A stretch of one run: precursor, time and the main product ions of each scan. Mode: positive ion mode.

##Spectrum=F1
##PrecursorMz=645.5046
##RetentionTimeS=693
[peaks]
155.071 | 505
226.948 | 797
282.306 | 505
285.283 | 483
321.868 | 449
327.181 | 483
331.862 | 550
381.235 | 573
388.840 | 505
440.843 | 505
440.944 | 471
444.855 | 505
460.784 | 449
503.359 | 449
507.123 | 494
508.138 | 516
519.322 | 483
544.541 | 999
559.850 | 449
600.981 | 539
604.581 | 460
612.898 | 606
616.475 | 505
634.896 | 719
641.466 | 516
642.525 | 471
642.777 | 505
643.355 | 471
END

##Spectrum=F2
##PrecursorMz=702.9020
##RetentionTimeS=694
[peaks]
60.944 | 51
158.962 | 423
176.989 | 51
212.195 | 53
226.950 | 832
289.093 | 53
292.014 | 52
294.937 | 94
318.230 | 52
333.223 | 55
345.170 | 55
346.161 | 53
362.927 | 293
372.163 | 55
378.931 | 87
401.228 | 66
430.913 | 999
480.442 | 68
498.895 | 242
499.906 | 135
566.886 | 131
604.479 | 50
634.878 | 110
670.453 | 50
670.963 | 51
698.982 | 85
699.497 | 130
701.392 | 80
END

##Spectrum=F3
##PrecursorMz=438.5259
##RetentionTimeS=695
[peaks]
203.040 | 646
226.945 | 676
242.251 | 735
242.283 | 779
270.241 | 529
303.832 | 646
306.101 | 646
315.156 | 617
369.190 | 588
371.162 | 999
372.149 | 441
373.164 | 514
389.186 | 573
395.220 | 617
END

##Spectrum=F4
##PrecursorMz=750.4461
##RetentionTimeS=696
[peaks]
154.198 | 39
158.965 | 43
205.096 | 31
226.950 | 89
372.184 | 29
404.902 | 29
430.927 | 58
431.920 | 30
447.912 | 36
495.563 | 29
508.261 | 38
514.855 | 34
615.154 | 33
655.325 | 37
693.352 | 53
694.361 | 42
695.352 | 54
709.381 | 999
709.959 | 43
710.383 | 434
710.600 | 29
711.380 | 441
712.382 | 302
713.385 | 34
746.843 | 87
747.536 | 144
747.853 | 95
748.543 | 50
END

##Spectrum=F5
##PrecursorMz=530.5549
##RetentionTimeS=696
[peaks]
90.974 | 154
135.001 | 108
156.988 | 139
158.964 | 259
219.180 | 163
226.951 | 999
227.959 | 139
231.113 | 136
235.176 | 120
239.960 | 133
242.925 | 114
270.245 | 111
294.947 | 139
343.686 | 170
362.929 | 145
363.934 | 176
371.232 | 117
380.351 | 133
430.910 | 222
460.342 | 145
460.432 | 123
465.007 | 111
465.215 | 111
498.905 | 228
500.441 | 126
528.375 | 117
528.479 | 114
528.549 | 386
END

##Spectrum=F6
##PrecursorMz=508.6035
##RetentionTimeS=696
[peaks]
226.257 | 500
227.888 | 437
239.923 | 475
240.262 | 475
256.265 | 987
256.303 | 550
270.972 | 687
282.327 | 524
284.295 | 675
355.188 | 450
357.137 | 487
359.929 | 524
362.929 | 899
368.381 | 450
371.162 | 924
374.321 | 500
430.900 | 450
438.296 | 475
439.146 | 912
440.150 | 450
466.491 | 462
492.566 | 475
505.391 | 587
505.502 | 450
505.531 | 999
505.811 | 587
506.406 | 475
506.596 | 462
END

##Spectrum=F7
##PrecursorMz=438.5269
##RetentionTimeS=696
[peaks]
128.120 | 224
183.055 | 168
242.244 | 163
242.929 | 219
303.230 | 163
309.933 | 238
343.152 | 187
343.240 | 196
352.410 | 201
369.199 | 210
371.169 | 999
372.172 | 173
393.392 | 168
411.385 | 177
435.040 | 196
436.195 | 247
436.236 | 168
END

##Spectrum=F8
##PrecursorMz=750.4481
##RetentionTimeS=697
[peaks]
158.964 | 53
226.952 | 142
242.930 | 25
311.930 | 23
336.951 | 24
362.926 | 55
430.914 | 49
447.899 | 41
530.867 | 28
566.902 | 29
645.265 | 22
683.472 | 24
693.350 | 43
694.356 | 34
695.351 | 29
696.358 | 22
709.381 | 999
709.588 | 27
710.386 | 489
711.381 | 327
711.573 | 24
712.385 | 219
713.382 | 63
746.848 | 94
747.423 | 30
747.544 | 103
747.851 | 56
748.554 | 70
END

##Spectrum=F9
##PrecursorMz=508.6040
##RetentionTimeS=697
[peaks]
137.113 | 428
194.943 | 293
225.091 | 357
226.946 | 317
254.279 | 349
256.264 | 999
257.272 | 372
271.333 | 436
282.311 | 301
284.298 | 254
285.289 | 309
305.716 | 388
306.897 | 325
314.331 | 285
324.332 | 325
341.359 | 325
371.166 | 365
375.211 | 309
405.414 | 301
411.281 | 285
439.140 | 460
440.992 | 341
443.301 | 309
469.333 | 277
471.791 | 380
505.517 | 634
506.311 | 206
END

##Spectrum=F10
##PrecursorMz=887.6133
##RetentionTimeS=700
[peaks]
158.961 | 279
216.874 | 116
226.951 | 555
294.941 | 165
362.928 | 176
430.912 | 184
498.899 | 112
503.242 | 110
515.246 | 107
521.247 | 173
522.637 | 112
531.237 | 160
532.246 | 134
536.243 | 107
548.235 | 386
549.248 | 344
550.248 | 167
559.239 | 231
573.185 | 119
591.260 | 674
592.261 | 298
607.293 | 114
608.262 | 342
609.273 | 999
610.274 | 455
611.275 | 226
651.881 | 189
884.619 | 112
END

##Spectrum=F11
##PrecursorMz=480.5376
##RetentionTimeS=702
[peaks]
107.084 | 154
192.889 | 131
216.917 | 105
226.244 | 162
228.232 | 216
229.236 | 191
235.139 | 117
242.287 | 148
256.263 | 999
270.307 | 125
282.290 | 122
284.292 | 199
286.316 | 122
342.359 | 122
342.978 | 111
348.870 | 174
413.061 | 111
424.016 | 105
433.716 | 137
438.491 | 111
441.300 | 222
441.735 | 125
451.783 | 105
477.477 | 117
478.495 | 122
478.524 | 165
478.796 | 117
478.848 | 108
END

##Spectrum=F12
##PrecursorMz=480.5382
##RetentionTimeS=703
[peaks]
137.830 | 132
144.004 | 185
210.902 | 143
216.918 | 139
228.230 | 473
229.243 | 185
256.263 | 999
257.272 | 324
257.296 | 160
258.271 | 136
284.299 | 362
285.305 | 129
303.109 | 174
311.207 | 125
329.714 | 125
334.880 | 132
383.471 | 132
396.414 | 129
406.132 | 233
417.267 | 153
428.245 | 198
435.008 | 129
441.302 | 132
456.424 | 125
465.279 | 146
467.733 | 171
477.084 | 139
478.526 | 334
END

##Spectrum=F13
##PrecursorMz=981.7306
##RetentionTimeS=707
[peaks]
158.964 | 228
200.115 | 158
226.951 | 999
242.929 | 208
255.233 | 324
256.271 | 224
270.976 | 197
275.172 | 174
284.848 | 174
296.830 | 189
371.161 | 181
430.915 | 289
498.890 | 170
501.944 | 162
502.497 | 270
503.503 | 417
514.857 | 185
531.405 | 166
685.166 | 185
705.842 | 177
745.691 | 251
749.576 | 181
782.375 | 231
840.830 | 189
865.784 | 177
944.754 | 170
966.666 | 166
977.774 | 181
END

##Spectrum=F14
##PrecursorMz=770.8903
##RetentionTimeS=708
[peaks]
122.100 | 93
157.884 | 75
158.964 | 292
159.969 | 137
164.917 | 67
226.951 | 999
282.280 | 64
288.188 | 87
293.162 | 73
294.938 | 176
362.922 | 190
378.889 | 64
422.895 | 79
430.914 | 570
446.890 | 71
473.076 | 70
474.942 | 67
498.900 | 312
499.911 | 76
536.825 | 62
566.425 | 71
566.885 | 190
567.887 | 132
567.941 | 68
634.885 | 143
636.883 | 76
702.861 | 89
756.716 | 73
END

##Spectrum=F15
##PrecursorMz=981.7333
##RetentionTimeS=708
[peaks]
226.949 | 574
320.867 | 213
362.924 | 317
385.190 | 242
425.132 | 193
436.856 | 208
436.943 | 267
475.784 | 203
478.984 | 247
502.494 | 999
503.437 | 272
503.489 | 327
508.563 | 208
540.890 | 213
544.524 | 228
553.383 | 252
566.894 | 218
572.827 | 237
574.796 | 198
591.271 | 208
641.141 | 213
702.859 | 242
808.977 | 232
847.331 | 232
916.053 | 198
919.755 | 203
948.828 | 203
977.805 | 198
END

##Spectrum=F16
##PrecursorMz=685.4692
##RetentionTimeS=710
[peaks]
107.963 | 336
200.954 | 406
226.950 | 999
227.957 | 336
229.134 | 343
239.096 | 351
243.175 | 343
294.941 | 398
326.306 | 359
361.159 | 382
362.928 | 531
414.882 | 390
430.980 | 437
441.136 | 367
442.340 | 406
524.835 | 390
551.318 | 336
552.960 | 343
634.887 | 500
637.462 | 375
651.394 | 437
652.400 | 359
665.464 | 336
668.940 | 398
677.403 | 336
680.477 | 398
682.581 | 515
683.719 | 468
END

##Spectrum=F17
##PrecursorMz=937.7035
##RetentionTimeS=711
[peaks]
226.954 | 999
255.240 | 132
266.849 | 114
277.173 | 106
279.168 | 114
308.221 | 132
352.904 | 129
362.928 | 320
405.344 | 134
430.916 | 307
431.917 | 152
455.308 | 129
487.815 | 106
544.365 | 129
551.426 | 106
566.902 | 263
631.832 | 114
634.892 | 145
639.191 | 106
651.485 | 132
691.003 | 111
702.871 | 137
770.887 | 111
771.848 | 106
838.880 | 126
878.856 | 124
903.257 | 111
919.609 | 134
END

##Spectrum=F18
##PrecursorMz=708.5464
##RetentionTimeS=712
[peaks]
108.950 | 44
201.248 | 50
226.951 | 128
364.931 | 59
410.754 | 58
432.924 | 79
439.204 | 305
439.824 | 53
440.210 | 64
494.568 | 51
495.268 | 999
496.271 | 190
497.273 | 50
507.146 | 44
523.586 | 45
551.330 | 550
552.230 | 47
552.332 | 297
553.326 | 121
607.393 | 186
608.390 | 88
637.366 | 49
663.454 | 560
663.666 | 49
664.455 | 291
665.474 | 103
704.457 | 54
706.474 | 60
END

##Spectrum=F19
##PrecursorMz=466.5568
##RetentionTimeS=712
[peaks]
159.967 | 257
193.984 | 250
214.260 | 328
226.951 | 999
242.285 | 328
243.287 | 300
270.322 | 343
312.332 | 271
328.834 | 314
360.361 | 257
362.929 | 193
371.169 | 278
430.918 | 257
462.092 | 328
463.771 | 292
463.805 | 300
464.422 | 285
END

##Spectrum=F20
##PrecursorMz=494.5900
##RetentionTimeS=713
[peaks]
149.024 | 69
158.965 | 161
190.903 | 58
226.885 | 63
226.952 | 999
240.260 | 62
242.285 | 102
263.262 | 60
266.111 | 55
269.214 | 60
287.929 | 64
292.962 | 55
294.937 | 92
360.334 | 78
360.984 | 62
362.928 | 245
419.723 | 57
425.132 | 72
430.915 | 70
445.001 | 53
453.356 | 57
455.387 | 57
461.403 | 59
463.783 | 69
471.788 | 83
492.433 | 63
492.684 | 137
492.996 | 77
END

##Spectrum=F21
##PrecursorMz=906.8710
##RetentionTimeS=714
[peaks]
158.964 | 171
226.952 | 999
242.931 | 100
245.099 | 68
249.140 | 83
264.206 | 68
294.938 | 170
313.310 | 96
314.985 | 79
362.928 | 401
422.876 | 71
429.119 | 68
430.915 | 401
498.904 | 178
511.197 | 70
566.884 | 190
629.972 | 73
631.263 | 105
634.881 | 264
635.888 | 82
685.437 | 103
702.866 | 205
703.875 | 102
709.134 | 77
770.849 | 300
771.864 | 74
862.823 | 83
890.591 | 85
END

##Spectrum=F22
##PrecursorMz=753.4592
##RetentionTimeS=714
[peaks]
173.138 | 43
200.955 | 46
219.113 | 46
226.951 | 104
331.151 | 43
362.925 | 86
400.892 | 41
430.911 | 68
447.902 | 105
477.184 | 59
495.264 | 66
583.884 | 43
685.433 | 999
686.443 | 596
686.996 | 45
687.436 | 139
689.470 | 61
694.352 | 51
695.352 | 108
696.341 | 49
697.357 | 42
709.378 | 406
710.386 | 276
711.381 | 417
712.381 | 192
713.389 | 121
743.823 | 43
751.482 | 52
END

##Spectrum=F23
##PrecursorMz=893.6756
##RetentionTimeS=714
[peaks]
158.966 | 574
218.928 | 298
226.952 | 999
228.957 | 581
229.110 | 340
229.142 | 326
231.051 | 503
235.132 | 765
256.009 | 404
265.958 | 411
270.881 | 305
284.905 | 326
294.937 | 581
301.211 | 298
320.865 | 333
321.863 | 305
352.907 | 319
353.092 | 333
362.924 | 708
420.884 | 468
423.240 | 369
430.909 | 595
479.805 | 298
611.284 | 319
685.435 | 496
686.438 | 340
688.451 | 354
753.460 | 375
END

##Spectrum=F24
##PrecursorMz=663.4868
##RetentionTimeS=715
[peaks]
158.961 | 170
172.022 | 121
179.003 | 170
214.154 | 129
226.953 | 687
281.276 | 136
294.164 | 281
300.058 | 118
307.111 | 197
362.744 | 123
362.925 | 524
378.894 | 142
383.143 | 294
384.138 | 149
430.914 | 291
439.206 | 826
440.207 | 469
457.849 | 118
495.265 | 999
496.273 | 472
524.355 | 123
551.330 | 262
552.336 | 176
566.888 | 142
607.388 | 608
608.394 | 231
609.402 | 178
661.453 | 364
END

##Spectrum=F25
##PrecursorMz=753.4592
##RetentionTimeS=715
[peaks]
94.064 | 34
158.969 | 37
226.950 | 73
227.961 | 34
242.285 | 34
243.938 | 38
254.988 | 31
294.944 | 39
305.233 | 36
430.911 | 58
447.896 | 34
540.591 | 45
612.395 | 34
637.530 | 33
685.438 | 999
686.328 | 44
686.438 | 317
687.303 | 34
687.448 | 58
693.337 | 34
709.383 | 317
710.389 | 124
711.377 | 265
712.392 | 106
713.363 | 46
750.360 | 31
750.823 | 37
751.627 | 34
END

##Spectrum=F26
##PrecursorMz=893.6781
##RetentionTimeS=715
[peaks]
159.967 | 346
159.997 | 236
173.060 | 242
197.981 | 242
200.954 | 242
216.922 | 236
226.951 | 857
227.955 | 252
229.068 | 236
229.097 | 236
229.138 | 236
230.151 | 313
231.087 | 318
235.129 | 999
239.117 | 231
256.229 | 225
352.901 | 280
420.880 | 258
426.147 | 242
430.907 | 434
498.888 | 362
603.197 | 313
643.105 | 231
663.438 | 231
670.380 | 236
685.435 | 516
864.127 | 252
890.571 | 247
END

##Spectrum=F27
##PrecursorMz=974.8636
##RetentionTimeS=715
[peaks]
158.962 | 152
226.951 | 999
277.279 | 84
297.125 | 84
307.183 | 86
309.132 | 249
310.148 | 92
314.180 | 133
323.039 | 99
333.963 | 90
352.896 | 86
362.928 | 318
430.916 | 314
431.913 | 97
441.130 | 88
498.901 | 241
566.890 | 243
634.873 | 123
685.451 | 189
686.439 | 107
702.866 | 363
702.984 | 95
703.864 | 152
704.600 | 105
770.859 | 260
838.838 | 329
936.520 | 99
972.731 | 131
END

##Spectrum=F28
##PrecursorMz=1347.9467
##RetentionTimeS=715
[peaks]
226.950 | 58
242.932 | 31
362.935 | 34
430.920 | 65
498.932 | 42
500.607 | 37
515.891 | 37
540.882 | 31
564.723 | 40
566.889 | 53
618.487 | 37
634.885 | 39
678.592 | 62
678.914 | 39
684.265 | 37
685.109 | 32
685.438 | 999
686.436 | 407
687.446 | 225
688.442 | 64
702.859 | 31
704.478 | 44
728.167 | 32
738.854 | 34
741.154 | 31
770.857 | 38
777.434 | 31
803.691 | 31
END

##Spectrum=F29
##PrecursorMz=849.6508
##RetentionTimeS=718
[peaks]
158.963 | 534
173.149 | 143
174.936 | 172
184.173 | 169
188.115 | 231
189.136 | 234
190.156 | 156
226.951 | 999
242.926 | 156
256.219 | 153
362.928 | 648
378.929 | 172
388.863 | 146
416.881 | 160
430.917 | 364
442.868 | 146
447.904 | 221
498.899 | 277
516.361 | 153
583.880 | 172
614.884 | 146
685.443 | 257
718.837 | 166
832.661 | 150
839.024 | 146
841.735 | 153
847.067 | 156
847.646 | 169
END

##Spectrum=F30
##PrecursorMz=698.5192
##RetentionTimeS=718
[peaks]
137.132 | 81
147.007 | 117
158.963 | 293
226.950 | 999
227.953 | 85
299.114 | 83
311.299 | 83
312.293 | 109
328.065 | 93
339.311 | 105
362.925 | 208
422.904 | 105
425.135 | 149
430.914 | 876
430.974 | 85
431.905 | 79
465.245 | 91
498.898 | 377
533.328 | 85
561.404 | 107
566.885 | 531
583.897 | 99
628.394 | 89
634.873 | 269
641.083 | 93
664.448 | 113
664.920 | 107
685.436 | 87
END

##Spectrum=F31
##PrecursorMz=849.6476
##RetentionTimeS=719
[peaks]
158.967 | 229
174.936 | 234
184.150 | 234
186.227 | 250
187.095 | 335
189.138 | 388
226.892 | 234
226.951 | 999
242.932 | 282
243.947 | 250
256.229 | 239
283.278 | 266
294.939 | 234
362.920 | 404
363.927 | 239
430.915 | 409
482.287 | 234
499.899 | 393
510.377 | 250
583.887 | 287
682.448 | 229
685.443 | 537
702.866 | 531
718.836 | 319
726.330 | 260
842.808 | 271
845.665 | 239
846.614 | 239
END

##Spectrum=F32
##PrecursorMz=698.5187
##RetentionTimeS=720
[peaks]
158.964 | 227
169.956 | 62
185.891 | 53
196.126 | 78
226.951 | 999
227.948 | 60
300.803 | 53
311.296 | 52
360.923 | 52
362.924 | 200
363.703 | 69
430.913 | 371
454.058 | 68
498.085 | 53
498.893 | 79
532.381 | 74
563.848 | 64
564.859 | 64
566.888 | 231
566.971 | 58
567.881 | 61
568.915 | 60
634.886 | 109
641.550 | 58
665.915 | 61
694.488 | 58
694.950 | 75
696.637 | 101
END

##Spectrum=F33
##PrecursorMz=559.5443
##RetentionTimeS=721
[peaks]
156.101 | 481
158.965 | 905
216.924 | 999
218.917 | 575
226.949 | 886
320.866 | 387
352.893 | 650
353.198 | 471
353.914 | 424
356.947 | 396
357.148 | 377
393.122 | 415
420.876 | 631
430.923 | 387
441.876 | 387
444.968 | 387
445.283 | 377
458.928 | 415
466.496 | 387
488.787 | 452
491.038 | 377
493.111 | 424
493.298 | 396
516.511 | 368
526.299 | 556
556.540 | 471
557.268 | 387
557.367 | 387
END

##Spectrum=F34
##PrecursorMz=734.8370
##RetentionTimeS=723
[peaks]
158.964 | 361
226.950 | 999
244.921 | 89
271.080 | 86
274.854 | 82
292.957 | 82
296.946 | 111
328.327 | 106
328.995 | 86
329.247 | 173
362.922 | 401
364.927 | 97
412.213 | 86
420.884 | 82
430.866 | 95
430.916 | 556
431.919 | 146
498.895 | 199
522.591 | 82
566.882 | 164
598.936 | 95
650.908 | 102
658.622 | 100
663.462 | 93
674.605 | 104
698.477 | 93
699.015 | 97
702.877 | 111
END

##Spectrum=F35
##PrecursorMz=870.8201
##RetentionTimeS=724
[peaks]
127.954 | 95
158.963 | 136
160.972 | 71
164.014 | 81
175.949 | 67
200.952 | 83
226.952 | 999
295.939 | 67
354.975 | 67
361.241 | 67
362.924 | 271
421.882 | 76
430.915 | 328
498.902 | 143
566.888 | 309
567.874 | 78
569.903 | 81
592.846 | 67
621.460 | 81
634.870 | 131
702.868 | 93
703.459 | 76
770.844 | 119
816.826 | 78
833.276 | 148
838.846 | 110
867.863 | 71
868.736 | 109
END

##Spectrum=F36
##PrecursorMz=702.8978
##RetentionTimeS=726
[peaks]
122.907 | 65
158.964 | 431
226.952 | 868
227.956 | 111
255.228 | 72
294.941 | 105
346.150 | 55
362.928 | 483
373.150 | 66
395.228 | 59
419.345 | 59
430.916 | 999
431.909 | 141
432.929 | 62
483.952 | 74
496.930 | 61
498.901 | 334
566.893 | 257
634.876 | 132
648.164 | 64
663.458 | 95
669.472 | 73
693.491 | 59
698.594 | 66
699.031 | 68
699.481 | 70
700.000 | 65
700.620 | 89
END

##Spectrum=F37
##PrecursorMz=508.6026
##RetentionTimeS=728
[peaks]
107.966 | 397
217.116 | 454
239.236 | 477
254.282 | 454
256.266 | 465
256.299 | 522
270.312 | 443
271.322 | 511
284.294 | 999
325.991 | 443
353.689 | 500
372.879 | 432
430.908 | 420
432.782 | 409
437.493 | 454
438.242 | 568
440.156 | 454
463.285 | 443
463.490 | 511
474.119 | 454
505.317 | 432
505.501 | 352
506.536 | 568
END

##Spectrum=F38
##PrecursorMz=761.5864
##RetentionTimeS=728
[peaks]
90.979 | 338
150.130 | 338
200.952 | 438
217.008 | 388
218.917 | 404
226.952 | 999
265.977 | 380
281.178 | 404
285.008 | 322
286.913 | 355
345.219 | 355
362.923 | 429
374.903 | 338
420.875 | 421
446.979 | 355
498.956 | 338
522.608 | 520
523.630 | 372
524.601 | 363
575.475 | 363
618.175 | 372
624.733 | 330
647.477 | 372
685.465 | 330
693.420 | 487
727.517 | 380
728.020 | 380
758.041 | 867
END

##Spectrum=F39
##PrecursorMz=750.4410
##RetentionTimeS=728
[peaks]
121.070 | 79
158.959 | 133
226.949 | 182
227.959 | 73
242.928 | 73
243.939 | 82
284.914 | 71
326.869 | 67
339.201 | 79
362.924 | 122
430.917 | 76
467.552 | 65
550.406 | 85
632.431 | 68
670.947 | 76
685.438 | 176
686.430 | 70
686.461 | 122
693.361 | 155
708.996 | 77
709.381 | 999
710.383 | 716
711.377 | 680
712.376 | 266
717.398 | 90
746.642 | 67
746.848 | 158
747.845 | 173
END

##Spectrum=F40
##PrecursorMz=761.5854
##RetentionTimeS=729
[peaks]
158.962 | 360
200.114 | 360
216.922 | 472
226.954 | 887
227.951 | 320
270.982 | 304
282.953 | 384
285.106 | 344
357.143 | 304
358.278 | 304
362.907 | 376
362.933 | 543
419.002 | 336
431.912 | 344
447.890 | 320
558.862 | 360
566.888 | 336
584.871 | 328
623.954 | 344
693.281 | 312
715.302 | 352
749.175 | 320
755.446 | 360
757.523 | 336
758.030 | 999
758.079 | 400
758.972 | 352
759.560 | 528
END

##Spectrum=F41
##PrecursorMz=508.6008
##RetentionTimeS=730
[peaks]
158.961 | 634
226.951 | 621
230.929 | 554
253.098 | 500
256.263 | 500
270.326 | 459
272.981 | 648
285.308 | 486
307.009 | 540
352.400 | 770
371.162 | 904
373.199 | 634
413.270 | 486
439.154 | 581
440.143 | 486
449.277 | 513
455.401 | 689
464.516 | 797
469.337 | 513
486.967 | 581
505.254 | 513
505.522 | 999
506.561 | 472
506.614 | 472
END

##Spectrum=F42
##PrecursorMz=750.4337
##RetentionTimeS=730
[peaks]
120.080 | 72
146.113 | 89
158.964 | 104
197.130 | 68
226.954 | 91
261.106 | 66
267.983 | 81
285.103 | 61
353.058 | 63
386.885 | 71
446.897 | 94
490.182 | 74
496.549 | 62
623.378 | 63
623.507 | 63
632.433 | 63
648.021 | 65
685.438 | 147
686.444 | 71
693.347 | 82
709.383 | 999
710.384 | 444
711.385 | 800
712.386 | 309
712.463 | 63
733.614 | 65
746.853 | 117
748.020 | 65
END

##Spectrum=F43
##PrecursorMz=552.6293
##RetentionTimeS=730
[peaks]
174.804 | 91
216.920 | 101
240.269 | 73
253.281 | 83
254.286 | 93
256.258 | 93
264.263 | 99
282.310 | 73
284.294 | 117
294.947 | 101
333.872 | 75
335.255 | 83
345.897 | 79
352.896 | 119
386.223 | 87
405.491 | 83
464.524 | 50
468.190 | 107
492.551 | 77
506.568 | 85
508.542 | 61
509.532 | 83
548.668 | 71
549.344 | 75
550.501 | 85
550.624 | 999
END

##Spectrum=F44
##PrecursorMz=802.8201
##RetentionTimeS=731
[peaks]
90.975 | 87
136.112 | 109
146.119 | 179
158.963 | 482
189.051 | 85
200.956 | 89
203.165 | 89
218.920 | 102
226.952 | 999
255.233 | 122
288.202 | 111
294.929 | 177
362.926 | 135
363.915 | 100
402.263 | 111
430.912 | 521
431.909 | 81
432.906 | 109
498.894 | 342
566.884 | 157
598.948 | 89
607.530 | 83
634.885 | 148
736.471 | 85
769.516 | 85
770.858 | 148
791.497 | 98
800.964 | 87
END

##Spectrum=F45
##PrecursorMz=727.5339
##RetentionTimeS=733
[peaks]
158.964 | 36
177.114 | 18
216.926 | 18
226.952 | 28
227.954 | 20
243.937 | 17
320.856 | 27
321.884 | 25
336.922 | 29
379.926 | 18
385.179 | 18
420.879 | 38
446.904 | 19
448.243 | 18
488.869 | 21
557.840 | 21
566.902 | 19
639.517 | 20
685.435 | 999
686.357 | 18
686.440 | 522
686.572 | 23
686.798 | 22
687.444 | 113
688.440 | 40
703.439 | 19
724.007 | 26
725.610 | 19
END

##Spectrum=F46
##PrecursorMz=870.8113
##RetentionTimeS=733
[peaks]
109.100 | 106
158.962 | 108
206.821 | 80
226.952 | 999
227.969 | 112
228.958 | 76
282.889 | 86
362.924 | 480
364.924 | 90
430.917 | 349
432.910 | 80
462.896 | 92
498.897 | 287
558.875 | 76
566.889 | 321
566.953 | 76
567.898 | 78
588.649 | 78
634.884 | 118
666.841 | 116
702.852 | 122
729.909 | 92
786.048 | 92
795.062 | 84
813.686 | 84
867.558 | 78
867.712 | 104
868.570 | 144
END

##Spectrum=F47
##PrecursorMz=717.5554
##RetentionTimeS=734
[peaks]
107.977 | 262
175.128 | 250
225.201 | 256
226.953 | 999
227.059 | 287
242.938 | 287
243.940 | 281
256.228 | 350
278.980 | 325
294.318 | 331
309.244 | 294
320.867 | 256
362.923 | 649
362.956 | 275
375.794 | 275
384.695 | 256
447.148 | 281
447.908 | 687
448.881 | 275
463.786 | 281
465.206 | 312
492.577 | 318
582.831 | 325
664.331 | 281
715.529 | 256
715.632 | 512
715.902 | 268
715.939 | 268
END

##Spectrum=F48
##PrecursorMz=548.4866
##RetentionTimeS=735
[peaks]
152.109 | 63
226.948 | 91
249.106 | 54
270.148 | 64
270.244 | 999
271.247 | 168
279.181 | 54
282.313 | 86
298.274 | 625
299.277 | 116
300.282 | 95
314.290 | 63
326.305 | 616
327.312 | 101
413.274 | 51
430.909 | 74
475.531 | 57
490.541 | 59
508.545 | 56
508.673 | 61
512.337 | 59
529.697 | 53
544.554 | 65
544.918 | 53
545.365 | 99
545.553 | 72
546.374 | 67
546.543 | 88
END

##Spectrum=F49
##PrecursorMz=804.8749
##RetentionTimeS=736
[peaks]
91.979 | 88
146.118 | 508
154.168 | 125
158.960 | 121
226.951 | 999
227.956 | 100
265.963 | 145
277.136 | 121
362.927 | 293
419.222 | 96
430.911 | 373
431.949 | 133
493.139 | 98
498.907 | 242
514.872 | 88
523.599 | 94
561.844 | 86
566.879 | 344
570.859 | 92
634.875 | 154
635.875 | 135
641.151 | 92
702.854 | 92
737.171 | 156
768.222 | 94
769.022 | 94
801.653 | 102
801.708 | 154
END

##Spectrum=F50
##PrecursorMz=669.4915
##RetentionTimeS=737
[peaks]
158.967 | 217
226.950 | 999
276.920 | 86
283.254 | 180
294.935 | 167
311.298 | 123
312.299 | 96
337.126 | 84
357.130 | 90
362.922 | 295
384.379 | 86
384.410 | 130
397.100 | 88
430.912 | 343
498.894 | 173
572.591 | 94
578.966 | 94
598.880 | 100
599.372 | 94
613.367 | 98
634.880 | 167
641.421 | 94
649.693 | 100
666.660 | 94
666.697 | 109
667.314 | 94
667.448 | 86
667.755 | 92
END

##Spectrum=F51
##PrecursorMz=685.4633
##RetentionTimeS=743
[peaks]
197.974 | 207
226.951 | 999
230.989 | 255
242.919 | 216
248.232 | 221
268.974 | 240
294.938 | 264
327.232 | 211
344.798 | 221
362.927 | 432
378.901 | 216
379.913 | 245
412.933 | 207
430.918 | 216
431.933 | 216
432.914 | 231
441.305 | 245
480.977 | 211
486.926 | 216
490.882 | 211
498.893 | 216
612.902 | 211
615.541 | 207
618.789 | 226
651.365 | 288
682.449 | 250
683.565 | 375
683.632 | 279
END

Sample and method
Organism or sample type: Cyanobacteria
Instrument: maXis
Preparation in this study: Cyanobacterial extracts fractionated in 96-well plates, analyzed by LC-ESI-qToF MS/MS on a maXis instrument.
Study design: A library of chromatographic fractions from cyanobacteria collections was profiled by LC-MS/MS for molecular networking and natural product discovery. Runs are plate-well fractions plus DMSO and solvent blanks; no treatment comparison is designed.
Run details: method: LC-ESI-qToF MS/MS, maXis
Data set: Cyanobacteria
MassIVE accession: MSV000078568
